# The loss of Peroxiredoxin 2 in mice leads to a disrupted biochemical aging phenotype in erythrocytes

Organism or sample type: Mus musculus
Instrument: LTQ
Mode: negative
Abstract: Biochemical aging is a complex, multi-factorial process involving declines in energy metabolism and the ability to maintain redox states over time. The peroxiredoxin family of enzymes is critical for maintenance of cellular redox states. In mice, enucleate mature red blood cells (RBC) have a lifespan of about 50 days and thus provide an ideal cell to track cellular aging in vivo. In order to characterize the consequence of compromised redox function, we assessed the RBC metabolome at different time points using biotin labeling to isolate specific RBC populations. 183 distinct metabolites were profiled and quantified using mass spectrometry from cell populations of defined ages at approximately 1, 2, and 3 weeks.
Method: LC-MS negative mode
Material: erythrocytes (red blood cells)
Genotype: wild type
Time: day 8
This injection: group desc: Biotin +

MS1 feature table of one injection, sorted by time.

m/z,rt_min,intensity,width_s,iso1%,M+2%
692.1,6.00,5.7e3,6,-,-
363.7,6.00,5.6e3,8,-,-
429.5,6.00,5.3e3,4,-,-
706.9,6.00,4.9e3,3,-,-
776.4,6.00,4.4e3,7,-,-
592.6,6.00,4.2e3,3,-,-
356.5,6.00,3.9e3,9,-,-
208.2,6.00,3.8e3,16,-,-
705.6,6.00,3.8e3,11,-,-
645.7,6.01,1.1e4,11,-,-
505.7,6.01,1.0e4,17,-,-
731.6,6.01,8.8e3,10,-,-
485.9,6.01,8.2e3,3,-,-
707.1,6.01,5.9e3,9,-,-
563.9,6.01,5.3e3,8,-,-
688.6,6.01,5.1e3,4,-,-
441.3,6.01,4.2e3,6,-,-
619.6,6.01,3.7e3,6,-,-
388.8,6.01,3.6e3,5,-,-
537.5,6.01,2.9e3,8,-,-
538.5,6.01,2.4e3,6,-,-
585.7,6.01,2.4e3,3,-,-
864.5,6.01,1.7e3,3,-,-
500.0,6.01,1.3e4,3,25,-
662.7,6.01,1.1e4,14,-,-
506.8,6.01,8.6e3,6,-,-
722.6,6.01,7.7e3,14,-,-
883.0,6.01,7.4e3,5,-,-
634.0,6.01,6.8e3,4,-,-
418.5,6.01,6.5e3,8,-,-
606.5,6.01,6.1e3,3,-,-
540.5,6.01,5.2e3,3,-,-
775.8,6.01,4.7e3,1,-,-
607.5,6.01,4.6e3,6,-,-
268.5,6.01,4.1e3,3,-,-
442.5,6.01,3.5e3,3,-,-
695.2,6.02,7.7e3,2,41,-
804.3,6.02,6.3e3,9,69,-
654.5,6.02,6.0e3,3,-,-
692.9,6.02,4.5e3,10,-,-
681.9,6.02,4.5e3,4,-,-
512.5,6.02,4.4e3,5,-,-
428.8,6.02,4.0e3,5,-,-
323.4,6.02,3.0e3,5,-,-
684.2,6.02,1.8e3,3,-,-
661.8,6.03,7.7e3,6,-,-
877.8,6.03,7.2e3,5,-,-
398.5,6.03,6.7e3,7,-,-
465.4,6.03,6.2e3,2,-,-
869.8,6.03,6.2e3,4,-,-
478.5,6.03,5.3e3,10,-,-
931.9,6.03,3.7e3,4,-,-
220.3,6.03,3.3e3,12,-,-
907.0,6.03,3.1e3,3,-,-
738.8,6.03,3.1e3,5,-,-
750.5,6.03,2.9e3,6,-,-
534.5,6.03,2.9e3,3,-,-
436.6,6.03,1.9e3,3,-,-
397.6,6.03,7.3e3,4,-,-
639.4,6.03,6.9e3,11,-,-
329.5,6.03,5.4e3,3,-,-
625.1,6.03,4.5e3,2,-,-
388.2,6.03,3.9e3,5,-,-
687.2,6.03,3.8e3,3,-,-
904.7,6.03,2.7e3,3,-,-
841.2,6.03,2.4e3,4,-,-
546.7,6.03,1.8e3,4,-,-
691.8,6.04,4.6e3,2,-,-
427.5,6.04,4.4e3,5,-,-
752.4,6.04,4.4e3,9,-,-
193.1,6.04,3.8e3,13,-,-
194.2,6.04,3.7e3,10,-,-
855.5,6.04,2.9e3,3,-,-
237.0,6.04,2.6e3,2,-,-
216.3,6.04,2.2e3,3,-,-
796.4,6.05,9.6e3,7,58,-
622.6,6.05,6.4e3,6,53,-
804.8,6.05,5.3e3,5,-,-
312.5,6.05,4.4e3,8,-,-
714.5,6.05,3.7e3,4,-,-
234.1,6.05,2.0e3,4,-,-
791.6,6.05,1.2e4,24,-,-
863.2,6.05,1.1e4,15,-,-
638.2,6.05,8.9e3,9,-,-
463.7,6.05,6.3e3,5,-,-
408.7,6.05,5.5e3,5,-,-
443.3,6.05,5.5e3,3,-,-
778.5,6.05,5.1e3,2,-,-
521.3,6.05,4.0e3,8,-,-
392.0,6.05,4.0e3,12,-,-
192.2,6.05,3.8e3,10,-,-
437.5,6.05,3.6e3,5,-,-
913.5,6.05,3.3e3,11,-,-
425.9,6.05,3.1e3,2,-,-
765.2,6.05,2.8e3,3,-,-
301.5,6.05,2.8e3,4,-,-
523.5,6.05,2.3e3,5,-,-
829.7,6.05,2.1e3,4,-,-
884.0,6.06,8.2e3,4,-,-
373.6,6.06,7.7e3,10,-,-
